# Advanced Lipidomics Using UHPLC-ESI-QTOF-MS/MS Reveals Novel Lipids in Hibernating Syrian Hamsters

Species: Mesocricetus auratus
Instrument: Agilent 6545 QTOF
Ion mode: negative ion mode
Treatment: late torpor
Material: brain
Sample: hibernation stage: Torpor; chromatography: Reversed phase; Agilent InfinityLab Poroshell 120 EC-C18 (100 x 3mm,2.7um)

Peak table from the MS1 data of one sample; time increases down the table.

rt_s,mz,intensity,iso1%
910,169.086,8.5e2,-
911,482.297,8.4e2,-
912,648.029,6.5e2,-
912,760.001,6.8e2,-
912,173.080,6.7e2,-
913,181.009,7.1e2,-
913,253.143,6.6e2,-
913,183.101,1.9e3,-
914,582.370,6.8e2,-
914,652.971,8.3e2,-
914,498.992,8.0e2,-
915,1030.011,7.6e2,-
915,788.967,6.5e2,-
917,446.966,8.4e2,-
917,137.024,8.2e2,-
917,341.198,1.2e3,-
917,117.018,9.3e2,-
917,962.911,8.3e2,87
918,255.196,1.1e3,-
920,729.026,1.8e3,-
920,313.166,1.0e3,-
920,181.010,7.1e2,-
920,389.999,1.2e3,-
920,563.028,6.5e2,-
921,647.027,3.1e3,-
921,207.011,8.4e2,-
921,815.986,7.1e2,-
922,842.964,7.7e2,-
922,253.216,1.1e3,-
922,677.025,6.8e2,-
923,701.034,9.5e2,-
923,567.002,8.9e2,-
923,580.996,8.4e2,-
923,325.149,6.6e2,-
923,731.010,6.4e2,-
924,482.297,7.8e2,-
927,854.974,6.7e2,-
927,650.978,1.8e3,-
927,121.028,1.8e3,-
927,416.988,7.9e2,-
928,482.319,1.2e3,-
928,687.023,1.2e3,-
928,138.018,8.6e2,-
928,399.022,1.3e3,-
928,312.297,1.0e3,-
929,611.275,9.5e2,-
929,509.455,7.1e2,-
930,900.943,1.3e3,-
930,321.209,7.1e2,-
930,213.185,1.2e3,-
930,418.325,7.1e2,-
931,983.994,1.3e3,-
931,305.056,8.0e2,-
931,594.990,7.9e2,-
931,665.247,6.6e2,-
931,282.952,7.3e2,-
931,912.965,7.0e2,-
932,101.060,8.2e2,-
932,381.232,7.6e2,-
932,820.909,6.9e2,-
932,483.303,6.8e2,-
932,854.996,6.7e2,-
933,255.195,8.2e2,-
933,180.014,7.9e2,-
933,940.954,1.2e3,-
933,383.351,7.6e2,-
935,446.966,8.6e2,-
935,348.013,1.1e3,-
937,775.972,6.7e2,-
938,704.986,9.7e2,-
938,307.996,6.6e2,-
938,115.919,5.0e3,-
939,485.001,1.6e3,25
939,259.998,8.9e2,-
939,145.049,7.0e2,-
940,976.926,9.5e2,65
940,1020.957,9.1e2,-
940,676.995,7.8e2,-
940,526.965,7.5e2,-
940,788.966,6.7e2,-
941,595.994,1.2e3,-
941,181.991,6.7e2,-
942,633.018,2.6e3,-
942,362.980,1.6e3,-
943,758.023,1.0e3,-
943,199.169,1.4e3,-
944,118.040,9.2e2,-
944,242.220,6.4e2,-
944,227.200,2.5e3,-
944,139.005,7.5e2,-
946,446.962,8.9e2,-
946,652.971,7.4e2,-
946,408.190,6.8e2,-
947,591.021,7.5e2,-
947,110.974,6.7e2,-
948,482.297,8.4e2,-
949,1051.869,7.8e2,64
949,554.006,6.9e2,-
949,523.032,2.3e3,-
950,313.167,1.3e3,-
950,1079.977,1.0e3,-
951,529.273,1.2e3,-
952,345.014,2.6e3,-
952,605.024,1.5e3,-
953,786.989,9.5e2,-
953,801.004,7.3e2,-
953,364.956,6.8e2,-
954,940.952,1.1e3,-
955,138.019,7.7e2,-
955,677.025,7.1e2,-
955,482.315,7.1e2,-
956,858.948,7.6e2,-
956,298.246,7.6e2,-
956,760.000,6.9e2,-
957,239.127,7.9e2,-
957,567.001,7.8e2,-
958,854.999,8.3e2,-
959,146.964,2.5e3,-
959,591.021,8.0e2,-
959,173.080,6.8e2,-
959,786.992,6.8e2,-
959,200.947,8.4e2,-
960,482.296,7.4e2,-
960,677.996,8.4e2,-
960,952.989,7.4e2,-
960,872.956,6.6e2,-
961,551.023,4.2e3,-
961,689.015,1.3e3,-
961,241.179,7.3e2,-
962,890.701,8.1e2,-
963,119.946,1.2e3,-
963,471.280,6.5e2,-
963,982.995,5.0e3,-
964,731.004,7.0e2,-
964,482.296,9.0e2,-
965,142.019,4.1e3,-
965,101.001,1.1e3,-
965,734.963,8.2e2,-
965,266.149,7.3e2,-
966,471.032,7.6e2,-
967,568.975,2.3e3,-
967,607.012,6.4e2,-
967,571.192,7.2e2,-
967,185.117,6.8e2,-
968,373.201,9.1e2,-
968,567.002,8.0e2,-
969,659.029,6.4e2,-
969,313.237,7.7e2,-
970,393.170,1.5e3,-
970,213.148,6.6e2,-
971,734.958,7.0e2,-
971,297.151,4.8e3,-
971,731.007,8.0e2,-
972,242.175,1.2e3,-
972,842.961,8.3e2,-
973,870.967,7.1e2,-
973,255.195,6.9e2,-
973,253.081,1.3e3,-
973,693.971,9.0e2,-
973,446.970,6.7e2,-
974,139.003,6.8e2,-
975,305.056,9.2e2,-
975,482.297,7.9e2,-
975,854.977,6.9e2,-
975,734.965,6.5e2,-
976,116.972,4.3e3,-
977,818.950,7.8e2,-
977,364.955,6.7e2,-
978,774.969,2.3e3,-
978,734.958,7.4e2,-
980,120.923,8.7e2,-
980,383.351,6.5e2,-
981,446.959,9.5e2,-
981,426.365,8.1e2,-
981,636.008,6.8e2,-
981,690.997,1.7e3,-
982,305.055,1.1e3,-
982,649.005,8.3e2,-
983,282.951,7.8e2,-
984,842.963,7.9e2,-
985,186.112,8.9e2,-
985,298.155,1.1e3,-
986,591.022,8.3e2,-
986,241.179,6.6e2,-
986,778.591,9.9e2,-
986,440.381,6.9e2,-
987,446.959,6.8e2,-
988,858.949,6.9e2,-
990,818.949,8.8e2,-
990,526.988,1.9e3,-
992,207.011,6.5e2,-
992,817.960,6.9e2,-
993,118.969,1.8e3,-
993,304.046,1.2e3,-
993,567.003,7.7e2,-
993,472.002,1.3e3,-
994,1004.025,1.1e3,-
994,816.960,1.6e3,-
995,353.202,1.3e3,-
995,734.963,8.6e2,-
996,101.001,1.1e3,-
996,242.965,7.7e2,-
996,364.976,7.3e2,-
997,732.982,1.7e3,-
997,446.979,7.0e2,-
998,482.297,8.8e2,-
998,340.329,8.0e2,-
998,563.025,6.5e2,-
998,489.189,1.1e3,-
1001,591.019,7.9e2,-
1001,815.988,6.9e2,-
1001,566.999,6.7e2,-
1002,605.023,1.4e3,-
1002,839.028,1.0e3,-
1003,482.313,8.4e2,-
1003,567.005,7.3e2,-
1003,663.001,6.7e2,-
1004,181.008,6.5e2,-
1005,402.998,1.3e3,-
1005,270.251,9.8e2,-
1006,636.008,6.4e2,-
1006,305.055,8.8e2,-
1007,446.961,1.0e3,-
1007,238.073,8.5e2,-
1007,677.025,7.5e2,-
1007,801.012,6.5e2,-
1008,364.956,7.4e2,-
1009,446.978,7.0e2,-
1009,591.023,6.4e2,-
1009,482.320,8.6e2,-
1010,187.096,1.6e3,-
1010,868.002,1.1e3,-
1011,444.983,1.9e3,-
1011,279.180,6.8e2,-
1012,687.021,8.6e2,-
1012,145.049,7.8e2,-
1013,313.166,1.2e3,-
1013,1063.006,6.7e2,-
1013,759.999,6.8e2,-
1014,446.965,9.4e2,-
1015,157.086,8.1e2,-
1015,704.986,6.7e2,-
1015,183.004,3.1e3,-
1015,237.080,9.9e2,-
1015,475.173,9.5e2,-
1015,571.192,6.6e2,-
1016,101.001,1.2e3,-
1016,665.247,7.2e2,-
1016,605.015,1.4e3,-
1017,648.995,7.2e2,-
1017,521.273,6.6e2,-
1017,801.004,6.5e2,-
1017,648.029,6.5e2,-
1017,419.238,1.8e3,-
1019,482.313,8.5e2,-
1020,839.025,1.3e3,-
1020,860.924,1.1e3,-
1020,746.975,8.5e2,-
1020,298.246,6.5e2,-
1021,775.971,8.1e2,-
1022,430.016,1.1e3,-
1022,482.297,8.6e2,-
1022,591.019,9.0e2,-
1023,955.970,1.2e3,-
1023,441.032,4.3e3,-
1023,213.148,7.7e2,-
1025,171.065,1.7e3,-
1026,446.966,8.9e2,-
1026,185.117,6.7e2,-
1026,110.975,7.1e2,-
1027,607.012,6.8e2,-
1027,818.952,8.0e2,-
1027,554.002,7.5e2,-
1028,718.984,7.2e2,-
1029,194.081,8.3e2,-
1029,582.369,7.6e2,-
1029,242.220,6.7e2,-
1029,785.011,6.5e2,-
1030,306.025,1.9e3,-
1030,401.018,7.3e2,-
1030,207.011,7.1e2,-
1030,580.996,7.0e2,-
1030,404.970,7.9e2,-
1032,446.960,7.1e2,-
1032,566.997,6.6e2,56
1032,486.972,2.1e3,-
1032,143.021,1.2e3,-
1032,788.965,6.4e2,-
1032,143.990,5.2e3,-
1032,213.149,6.9e2,-
1032,591.024,6.6e2,-
1034,479.482,6.6e2,-
1034,563.026,6.4e2,-
1034,940.951,9.3e2,-
1034,412.350,6.8e2,-
1034,858.947,6.5e2,-
1035,734.962,9.8e2,-
1035,137.024,7.8e2,-
1036,513.020,8.1e2,-
1036,157.086,7.4e2,-
1036,567.004,6.8e2,-
1036,364.962,7.7e2,-
1037,482.319,1.0e3,-
1038,341.268,9.5e2,-
1038,832.931,8.4e2,-
1038,800.982,6.4e2,-
1038,341.196,8.8e2,-
1038,801.012,7.0e2,-
1038,200.947,6.8e2,-
1039,583.244,1.1e3,-
1040,199.096,9.5e2,-
1040,663.000,8.0e2,-
1041,446.967,8.0e2,-
1041,842.963,7.5e2,-
1041,858.947,6.7e2,-
1041,194.987,6.4e2,-
1041,652.971,7.7e2,-
1041,607.012,6.9e2,-
1042,101.001,1.2e3,-
1043,440.381,6.4e2,-
1043,567.001,7.9e2,-
1044,447.269,1.8e3,-
1044,225.993,7.0e2,-
1045,786.989,7.0e2,-
1045,331.035,7.3e2,-
1046,364.976,7.4e2,-
1046,554.004,6.9e2,-
1047,364.955,6.6e2,-
1048,942.001,7.0e2,-
1048,353.202,1.1e3,-
1048,700.480,7.9e2,-
1049,482.297,8.2e2,-
1049,731.006,7.9e2,-
1050,692.968,1.5e3,-
1050,446.961,1.0e3,-
1050,325.149,7.3e2,-
1051,200.946,7.5e2,-
1052,280.977,1.1e3,-
1052,818.948,8.9e2,-
1052,582.370,6.5e2,-
1053,1051.945,8.4e2,-
1054,326.186,4.2e3,-
1056,194.987,8.0e2,-
1056,321.209,8.0e2,-
1056,227.163,7.0e2,-
1057,127.053,6.6e2,-
1058,482.297,7.4e2,-
1058,872.948,9.1e2,-
1058,185.117,7.4e2,-
1058,239.127,6.7e2,-
1059,704.987,7.2e2,-
1059,842.961,6.8e2,-
1060,693.277,7.3e2,-
1061,870.970,6.5e2,-
1061,169.086,6.5e2,-
1062,788.964,7.9e2,-
1062,173.081,6.8e2,-
1062,820.908,8.6e2,-
1063,591.021,8.5e2,-
1063,181.991,8.0e2,-
1064,322.966,1.6e3,-
1064,101.001,1.2e3,-
1064,488.969,8.9e2,-
1064,828.979,8.2e2,-
1064,417.209,8.2e2,-
1065,801.013,8.0e2,-
1065,695.545,7.5e2,-
1066,199.096,7.1e2,-
1066,554.004,6.9e2,-
1066,788.968,6.4e2,-
1066,513.990,1.3e3,-
1066,790.946,9.0e2,-
1067,145.049,6.9e2,-
1068,868.993,7.1e2,-
1069,341.198,1.2e3,-
1069,872.948,7.5e2,-
1069,800.986,6.5e2,-
1070,853.000,8.7e2,-
1071,221.153,6.8e2,-
1071,636.008,6.5e2,-
1072,101.001,1.1e3,-
1072,313.166,9.9e2,-
1072,442.036,7.0e2,-
1072,649.003,6.6e2,-
1072,381.231,7.9e2,-
1072,694.964,6.5e2,-
1072,213.149,6.5e2,-
1073,775.971,7.0e2,-
1073,605.022,1.2e3,-
1073,324.962,7.8e2,-
1073,137.024,6.9e2,-
1074,138.019,9.1e2,-
1075,801.001,6.5e2,-
1075,858.944,7.0e2,-
1076,132.922,2.7e3,-
1076,102.931,2.4e3,-
1076,773.002,1.0e3,-
1076,565.024,3.1e3,-
1076,715.019,1.5e3,-
1076,591.016,6.6e2,-
